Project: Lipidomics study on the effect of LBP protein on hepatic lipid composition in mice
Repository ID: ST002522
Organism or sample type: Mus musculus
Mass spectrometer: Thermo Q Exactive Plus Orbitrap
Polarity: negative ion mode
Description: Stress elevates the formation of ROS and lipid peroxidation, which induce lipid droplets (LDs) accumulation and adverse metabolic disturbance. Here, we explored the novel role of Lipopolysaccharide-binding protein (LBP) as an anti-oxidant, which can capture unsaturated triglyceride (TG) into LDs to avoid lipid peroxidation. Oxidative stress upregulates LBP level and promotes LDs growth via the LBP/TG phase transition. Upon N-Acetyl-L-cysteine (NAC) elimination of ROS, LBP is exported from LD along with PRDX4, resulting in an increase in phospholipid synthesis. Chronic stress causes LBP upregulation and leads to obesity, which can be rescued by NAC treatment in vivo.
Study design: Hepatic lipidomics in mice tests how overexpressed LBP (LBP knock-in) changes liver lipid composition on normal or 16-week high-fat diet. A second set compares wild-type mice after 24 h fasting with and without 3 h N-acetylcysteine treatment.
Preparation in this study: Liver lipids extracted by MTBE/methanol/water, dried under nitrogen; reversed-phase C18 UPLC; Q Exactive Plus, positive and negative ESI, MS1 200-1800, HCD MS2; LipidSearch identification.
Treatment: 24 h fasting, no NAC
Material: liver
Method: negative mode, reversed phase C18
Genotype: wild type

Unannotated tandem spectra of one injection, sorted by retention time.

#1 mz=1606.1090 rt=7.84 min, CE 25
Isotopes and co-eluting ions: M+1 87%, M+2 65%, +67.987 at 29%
mz,intensity
230.022,6
253.217,27
279.233,100
301.221,6
303.233,66
478.297,5
504.310,10
740.525,79
790.539,78
890.391,5

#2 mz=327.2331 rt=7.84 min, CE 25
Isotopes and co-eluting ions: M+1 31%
mz,intensity
75.007,11
236.208,10
283.244,62
301.240,23
327.230,100

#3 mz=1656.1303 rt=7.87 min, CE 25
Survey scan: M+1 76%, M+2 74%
mz,intensity
77.635,5
142.376,5
188.000,7
272.541,6
279.234,39
301.210,18
303.233,96
422.210,5
705.073,5
790.540,100

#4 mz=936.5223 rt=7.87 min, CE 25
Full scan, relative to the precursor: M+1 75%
mz,intensity
104.076,6
112.985,100
120.132,7
180.973,11
301.204,10
593.271,7
875.678,8

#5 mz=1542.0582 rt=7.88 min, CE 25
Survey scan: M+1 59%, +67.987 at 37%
mz,intensity
253.217,23
279.232,51
283.242,20
301.197,13
301.237,14
303.233,78
327.233,65
476.282,10
736.490,43
786.510,100

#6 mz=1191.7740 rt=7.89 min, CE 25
mz,intensity
205.160,9
275.166,5
277.181,12
283.990,5
301.234,13
384.425,6
545.851,5
913.593,14
973.604,21
1191.772,100

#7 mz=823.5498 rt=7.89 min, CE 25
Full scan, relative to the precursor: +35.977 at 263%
mz,intensity
281.248,100
331.264,92
823.550,48

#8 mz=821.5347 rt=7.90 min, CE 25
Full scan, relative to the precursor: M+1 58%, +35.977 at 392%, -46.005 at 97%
mz,intensity
110.944,12
214.022,10
255.232,19
281.249,49
283.267,80
284.025,10
327.233,53
329.250,46
761.476,24
821.538,100

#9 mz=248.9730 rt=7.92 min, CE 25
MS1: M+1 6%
mz,intensity
248.912,1
248.973,100
249.034,1
249.150,1

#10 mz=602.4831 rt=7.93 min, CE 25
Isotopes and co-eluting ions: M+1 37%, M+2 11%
mz,intensity
301.201,1
301.239,1
602.483,100

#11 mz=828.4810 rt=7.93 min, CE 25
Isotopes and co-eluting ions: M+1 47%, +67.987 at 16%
mz,intensity
152.995,8
227.180,9
241.217,8
255.233,83
281.227,66
303.232,29
325.218,39
452.278,18
760.494,100
768.546,30

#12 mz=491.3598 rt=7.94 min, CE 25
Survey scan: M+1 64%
mz,intensity
87.909,80
106.037,74
228.109,100
228.130,86
368.974,82

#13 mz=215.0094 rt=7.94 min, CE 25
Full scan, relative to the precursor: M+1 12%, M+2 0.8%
mz,intensity
214.961,1
215.009,100
215.059,1
215.128,1

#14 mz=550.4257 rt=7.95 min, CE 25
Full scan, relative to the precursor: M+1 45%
mz,intensity
93.163,5
94.260,5
115.040,6
234.393,5
550.426,100

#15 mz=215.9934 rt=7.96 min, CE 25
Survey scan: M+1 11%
mz,intensity
144.008,2
215.993,100

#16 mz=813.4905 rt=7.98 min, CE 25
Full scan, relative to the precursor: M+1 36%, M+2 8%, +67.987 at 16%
mz,intensity
152.996,5
255.233,24
279.233,77
303.233,11
304.237,8
329.249,3
330.254,3
483.276,3
745.503,100
753.524,6

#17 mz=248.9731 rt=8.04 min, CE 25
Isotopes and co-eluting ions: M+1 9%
mz,intensity
248.973,100
249.035,1
249.149,1

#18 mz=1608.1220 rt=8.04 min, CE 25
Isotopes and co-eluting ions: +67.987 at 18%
mz,intensity
279.233,100
280.236,24
504.309,4
766.540,50
767.543,49

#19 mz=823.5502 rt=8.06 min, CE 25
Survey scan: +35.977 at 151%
mz,intensity
152.996,5
281.249,100
331.218,4
331.264,100
823.550,67

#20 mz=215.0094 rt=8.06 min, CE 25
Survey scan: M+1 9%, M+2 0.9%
mz,intensity
214.961,1
215.009,100
215.048,1
215.058,1
215.127,1

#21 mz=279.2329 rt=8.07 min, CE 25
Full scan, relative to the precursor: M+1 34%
mz,intensity
75.960,2
279.233,100

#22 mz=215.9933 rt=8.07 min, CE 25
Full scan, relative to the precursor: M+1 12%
mz,intensity
144.008,2
215.993,100

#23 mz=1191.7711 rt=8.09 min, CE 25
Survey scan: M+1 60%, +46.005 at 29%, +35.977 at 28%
mz,intensity
205.159,16
221.154,56
277.181,22
533.275,20
607.401,27
697.433,24
751.442,30
915.600,100
969.610,81
1191.762,12

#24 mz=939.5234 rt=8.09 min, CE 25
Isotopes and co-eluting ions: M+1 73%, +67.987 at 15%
mz,intensity
241.011,10
269.248,8
301.233,5
303.232,10
405.240,8
567.295,7
871.534,100

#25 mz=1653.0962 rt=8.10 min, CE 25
mz,intensity
173.352,7
241.012,18
269.248,21
302.881,6
303.233,20
405.239,14
567.296,9
871.533,99
872.537,100
1168.107,7

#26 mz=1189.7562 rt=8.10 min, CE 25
mz,intensity
185.839,3
220.146,6
221.154,100
257.155,9
273.150,4
275.168,5
605.386,6
913.586,65
967.596,82
1189.758,62

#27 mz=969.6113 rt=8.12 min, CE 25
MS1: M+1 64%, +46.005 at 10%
mz,intensity
95.013,8
205.159,20
315.108,8
491.267,6
533.276,53
545.275,4
709.429,7
751.443,65
763.446,7
969.611,100

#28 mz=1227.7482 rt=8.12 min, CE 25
mz,intensity
205.159,11
221.154,69
277.181,8
301.227,14
533.274,8
607.397,15
697.435,13
751.444,22
915.601,83
969.613,100

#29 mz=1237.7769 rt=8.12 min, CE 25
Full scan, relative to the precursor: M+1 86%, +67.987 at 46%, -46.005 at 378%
mz,intensity
221.154,26
252.179,23
301.208,97
465.960,27
533.282,30
536.565,23
708.034,25
741.723,30
915.600,100
969.608,71

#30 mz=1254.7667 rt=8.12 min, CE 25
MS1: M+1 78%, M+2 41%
mz,intensity
77.031,59
146.965,61
301.218,100
379.359,77
491.799,79
506.000,62
566.478,72
866.479,75
952.277,71

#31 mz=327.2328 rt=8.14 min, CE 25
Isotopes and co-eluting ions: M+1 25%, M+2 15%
mz,intensity
75.007,13
269.214,14
283.244,46
301.231,23
327.230,100

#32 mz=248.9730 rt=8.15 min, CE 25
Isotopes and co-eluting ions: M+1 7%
mz,intensity
112.984,1
248.973,100

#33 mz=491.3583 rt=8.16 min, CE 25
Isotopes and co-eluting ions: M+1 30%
mz,intensity
433.263,100

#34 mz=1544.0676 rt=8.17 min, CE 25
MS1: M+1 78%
mz,intensity
78.677,7
110.950,10
279.233,64
301.225,28
303.233,100
407.000,7
519.062,11
612.410,7
762.505,88
1201.316,8

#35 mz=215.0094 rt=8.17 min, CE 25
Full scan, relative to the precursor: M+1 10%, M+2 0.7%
mz,intensity
215.009,100
215.048,1
215.058,1
215.128,1

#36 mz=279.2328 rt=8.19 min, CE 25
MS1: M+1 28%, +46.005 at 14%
mz,intensity
279.127,2
279.161,4
279.203,2
279.233,100

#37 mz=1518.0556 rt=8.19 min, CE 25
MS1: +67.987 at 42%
mz,intensity
255.233,10
259.243,10
279.234,48
280.237,14
301.218,28
303.233,100
304.236,39
736.495,11
762.508,57
763.510,47

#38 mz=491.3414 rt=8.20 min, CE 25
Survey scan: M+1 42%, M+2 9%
mz,intensity
433.263,100

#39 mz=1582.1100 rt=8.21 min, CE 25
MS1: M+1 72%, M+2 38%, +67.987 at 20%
mz,intensity
98.282,7
255.233,29
277.217,73
279.233,100
281.245,10
301.207,13
542.969,7
740.526,76
740.669,12
766.538,99

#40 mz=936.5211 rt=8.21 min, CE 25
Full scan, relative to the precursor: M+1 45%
mz,intensity
112.985,100
180.973,10
277.222,4
301.233,4
334.763,3
674.665,3
693.701,4

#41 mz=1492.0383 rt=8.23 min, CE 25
mz,intensity
255.234,47
256.820,11
257.226,21
301.218,100
302.219,26
458.785,12
736.493,59
737.491,66

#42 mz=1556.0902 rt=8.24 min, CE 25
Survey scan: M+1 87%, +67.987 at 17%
mz,intensity
82.280,3
255.233,26
277.217,84
301.233,5
480.310,7
740.525,100
800.547,5

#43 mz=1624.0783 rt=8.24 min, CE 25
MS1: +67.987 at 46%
mz,intensity
80.581,8
112.985,100
168.266,8
231.363,8
270.006,9
277.217,19
301.231,11
741.520,11
867.634,9
869.556,11

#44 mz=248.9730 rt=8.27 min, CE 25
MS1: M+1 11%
mz,intensity
248.973,100
249.036,1
249.148,1

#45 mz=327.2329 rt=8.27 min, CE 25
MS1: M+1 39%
mz,intensity
79.932,12
110.949,14
283.244,84
301.201,24
301.237,23
327.230,100

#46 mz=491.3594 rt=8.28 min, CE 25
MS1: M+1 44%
mz,intensity
80.052,9
112.087,12
231.528,12
433.263,100

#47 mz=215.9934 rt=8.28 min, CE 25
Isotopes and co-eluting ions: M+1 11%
mz,intensity
144.008,2
215.993,100

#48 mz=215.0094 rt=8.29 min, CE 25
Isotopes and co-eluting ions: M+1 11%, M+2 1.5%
mz,intensity
214.960,1
215.009,100
215.128,1

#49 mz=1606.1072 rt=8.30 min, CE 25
mz,intensity
255.233,73
277.217,100
278.221,22
301.232,22
327.232,73
480.313,24
740.527,80
741.530,68
790.541,83
791.544,81

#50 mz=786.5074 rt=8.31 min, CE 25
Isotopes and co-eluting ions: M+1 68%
mz,intensity
279.232,100
283.243,35
301.200,18
301.237,34
303.232,16
325.216,19
327.234,96
716.923,13
756.253,14
786.513,56

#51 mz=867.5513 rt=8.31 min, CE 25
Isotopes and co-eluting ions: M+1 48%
mz,intensity
301.210,100
301.245,80
327.232,78
345.099,52
474.806,52
488.289,50
790.538,50
867.551,60

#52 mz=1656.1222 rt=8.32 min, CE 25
mz,intensity
87.837,4
255.233,35
283.243,21
327.233,60
480.310,11
790.539,100
850.561,3

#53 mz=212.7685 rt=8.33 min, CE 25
mz,intensity
95.229,100

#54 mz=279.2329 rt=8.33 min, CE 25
mz,intensity
273.058,2
279.233,100

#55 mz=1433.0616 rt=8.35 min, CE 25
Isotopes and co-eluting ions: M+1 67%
mz,intensity
255.233,24
283.242,13
301.203,5
301.243,5
327.233,44
480.313,6
627.500,100
790.539,88

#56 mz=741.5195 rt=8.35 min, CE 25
mz,intensity
255.234,7
277.217,22
278.220,14
279.233,61
280.236,100
281.239,63
282.241,18
289.297,6
301.234,17
741.522,58

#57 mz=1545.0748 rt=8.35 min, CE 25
mz,intensity
279.233,100
280.236,24
476.279,4
738.509,27
739.512,23

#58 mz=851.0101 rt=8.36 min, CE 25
mz,intensity
168.043,6
255.233,72
256.236,9
283.243,37
284.246,7
327.233,100
328.236,20
480.310,17
790.540,67
791.542,37

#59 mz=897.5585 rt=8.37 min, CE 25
mz,intensity
255.232,21
256.237,19
283.245,10
284.247,12
327.232,26
328.236,37
329.241,21
764.516,14
765.517,51
897.559,100

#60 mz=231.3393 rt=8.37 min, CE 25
mz,intensity
99.925,52
115.920,53
116.927,16
143.951,34
144.923,37
175.941,37
187.941,100

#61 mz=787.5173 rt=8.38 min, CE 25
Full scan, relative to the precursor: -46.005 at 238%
mz,intensity
131.050,33
141.840,36
279.234,64
281.247,39
327.233,95
328.236,46
787.521,100

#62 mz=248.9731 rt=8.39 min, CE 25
mz,intensity
248.973,100
249.036,1
249.150,1

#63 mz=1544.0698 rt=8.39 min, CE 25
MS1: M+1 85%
mz,intensity
279.233,100
476.278,6
738.508,48

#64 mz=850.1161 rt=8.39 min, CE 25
mz,intensity
168.042,4
229.197,5
255.233,58
283.243,36
327.233,100
480.310,19
790.540,91

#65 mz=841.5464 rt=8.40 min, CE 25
mz,intensity
255.233,80
256.236,11
281.249,10
283.242,36
303.233,13
327.233,100
328.236,23
531.322,13
791.548,43
841.552,96

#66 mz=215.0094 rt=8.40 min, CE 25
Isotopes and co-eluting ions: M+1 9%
mz,intensity
214.961,1
214.970,1
215.009,100
215.048,1
215.059,1
215.127,1

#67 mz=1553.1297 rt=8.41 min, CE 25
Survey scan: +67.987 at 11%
mz,intensity
76.393,3
78.958,4
168.042,8
255.232,4
327.233,6
687.545,100
688.548,77
790.539,7
791.539,7

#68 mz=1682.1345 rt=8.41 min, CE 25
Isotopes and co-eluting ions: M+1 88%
mz,intensity
168.042,4
229.196,5
255.233,29
281.249,31
283.243,34
327.233,100
480.309,9
506.327,8
790.540,88
816.555,89

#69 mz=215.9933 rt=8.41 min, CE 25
mz,intensity
144.008,2
215.993,100

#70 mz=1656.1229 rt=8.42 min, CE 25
mz,intensity
87.837,4
255.233,30
283.243,18
327.233,57
480.310,10
790.540,100

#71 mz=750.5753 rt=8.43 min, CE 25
mz,intensity
168.043,9
227.201,81
241.217,18
255.233,79
267.233,28
303.233,67
329.249,39
688.548,8
689.553,11
690.540,100

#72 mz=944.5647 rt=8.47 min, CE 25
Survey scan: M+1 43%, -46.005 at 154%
mz,intensity
112.985,100
187.941,6
231.931,5
301.234,6
327.233,6

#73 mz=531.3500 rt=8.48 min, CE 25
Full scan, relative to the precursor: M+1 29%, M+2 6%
mz,intensity
89.004,1
99.925,2
115.920,2
132.834,1
162.893,3
429.356,2
457.350,6
487.284,1
487.359,7
531.351,100

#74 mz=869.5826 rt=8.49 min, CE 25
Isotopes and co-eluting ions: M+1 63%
mz,intensity
229.195,7
247.086,5
255.233,63
283.242,37
301.208,6
327.233,97
327.277,4
328.236,8
559.352,12
869.571,100

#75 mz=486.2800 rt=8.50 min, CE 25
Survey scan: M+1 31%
mz,intensity
99.925,61
100.932,2
115.920,25
116.920,6
116.928,43
117.927,8
117.935,22
301.211,4
486.280,100

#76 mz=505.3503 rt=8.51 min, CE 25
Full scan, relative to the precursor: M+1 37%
mz,intensity
144.099,2
148.100,2
185.043,2
197.220,2
228.263,2
301.200,4
301.237,4
409.077,2
459.328,5
505.351,100

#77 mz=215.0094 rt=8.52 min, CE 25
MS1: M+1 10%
mz,intensity
214.960,1
215.009,100
215.128,1

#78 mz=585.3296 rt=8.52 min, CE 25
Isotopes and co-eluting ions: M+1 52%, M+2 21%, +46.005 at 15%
mz,intensity
159.084,100

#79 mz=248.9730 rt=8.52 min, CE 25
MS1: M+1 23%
mz,intensity
248.912,1
248.926,1
248.973,100
249.033,1
249.150,1

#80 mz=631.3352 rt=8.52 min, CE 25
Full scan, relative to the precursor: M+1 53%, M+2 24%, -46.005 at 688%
mz,intensity
114.132,9
159.084,100
230.160,15
337.840,9
434.354,9

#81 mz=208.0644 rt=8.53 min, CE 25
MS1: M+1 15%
mz,intensity
163.987,1
164.070,1
164.106,3
197.244,1
208.064,100

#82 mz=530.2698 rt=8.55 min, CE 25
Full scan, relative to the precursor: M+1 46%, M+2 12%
mz,intensity
99.924,70
110.951,16
115.920,100
116.927,67
144.922,20
229.842,22
301.217,22
485.272,41
501.023,17
530.278,46

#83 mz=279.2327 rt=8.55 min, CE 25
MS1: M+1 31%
mz,intensity
105.028,1
111.885,2
168.065,1
279.233,100

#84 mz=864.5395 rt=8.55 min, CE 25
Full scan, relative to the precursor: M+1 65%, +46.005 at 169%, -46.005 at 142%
mz,intensity
126.999,12
255.233,63
283.245,37
301.199,15
301.235,32
303.233,21
327.231,100
454.421,13
804.528,96
864.547,82

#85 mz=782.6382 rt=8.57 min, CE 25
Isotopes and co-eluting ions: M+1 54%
mz,intensity
78.958,5
152.995,6
168.043,10
255.233,14
303.233,9
391.225,10
409.236,4
695.467,10
722.617,100

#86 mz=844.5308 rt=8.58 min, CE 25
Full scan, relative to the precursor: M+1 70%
mz,intensity
90.964,5
112.985,100
118.068,5
168.943,5
185.186,6
301.217,7
327.233,9
419.255,5
817.293,6
834.004,5

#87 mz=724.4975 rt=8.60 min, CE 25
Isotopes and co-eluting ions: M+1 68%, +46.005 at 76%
mz,intensity
110.898,15
112.946,12
225.220,15
255.233,69
289.218,100
303.233,49
304.237,41
444.459,14
485.820,15
724.495,56

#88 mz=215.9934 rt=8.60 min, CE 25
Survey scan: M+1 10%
mz,intensity
144.008,2
215.993,100

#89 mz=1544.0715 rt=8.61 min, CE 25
mz,intensity
255.233,73
256.236,17
283.243,37
284.247,11
327.233,100
328.236,32
452.279,18
453.283,6
762.508,80
763.512,79

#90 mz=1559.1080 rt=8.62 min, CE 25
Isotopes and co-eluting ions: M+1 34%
mz,intensity
253.217,100
254.219,18
255.233,81
301.233,24
303.234,84
304.236,26
716.523,71
717.526,63
766.538,88
767.543,73

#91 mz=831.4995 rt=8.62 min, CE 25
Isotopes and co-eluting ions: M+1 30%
mz,intensity
255.233,52
256.235,47
303.234,32
304.237,52
305.240,57
306.242,32
327.234,62
328.236,47
763.513,100
771.557,88

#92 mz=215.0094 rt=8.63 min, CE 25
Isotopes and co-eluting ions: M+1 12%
mz,intensity
215.009,100
215.048,1
215.058,1
215.129,1

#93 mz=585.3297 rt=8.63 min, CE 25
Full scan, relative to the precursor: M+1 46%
mz,intensity
159.084,100

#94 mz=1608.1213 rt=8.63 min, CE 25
mz,intensity
85.170,4
255.233,32
259.243,4
303.233,88
480.309,10
766.539,100
826.560,5

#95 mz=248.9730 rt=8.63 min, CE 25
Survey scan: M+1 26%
mz,intensity
226.773,1
248.973,100

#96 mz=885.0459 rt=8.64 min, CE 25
mz,intensity
78.958,8
152.995,24
223.001,18
241.012,84
283.264,86
297.038,13
303.233,100
419.257,51
581.310,47
599.321,11

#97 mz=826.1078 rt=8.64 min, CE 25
mz,intensity
255.233,35
259.243,5
303.233,100
480.309,10
766.540,65

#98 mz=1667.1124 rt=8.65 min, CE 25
mz,intensity
78.958,5
152.995,6
241.012,20
283.264,18
303.233,18
304.236,5
419.257,10
581.310,10
885.551,96
886.554,100

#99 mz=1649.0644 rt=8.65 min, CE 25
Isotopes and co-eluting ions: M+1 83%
mz,intensity
98.394,4
152.995,3
241.012,12
283.264,12
303.233,12
419.257,7
581.310,7
885.550,100
886.552,4

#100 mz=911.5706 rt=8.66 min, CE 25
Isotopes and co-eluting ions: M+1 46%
mz,intensity
152.995,5
223.001,4
241.012,18
283.264,16
297.039,3
303.233,3
329.248,15
419.257,8
581.308,8
911.566,100
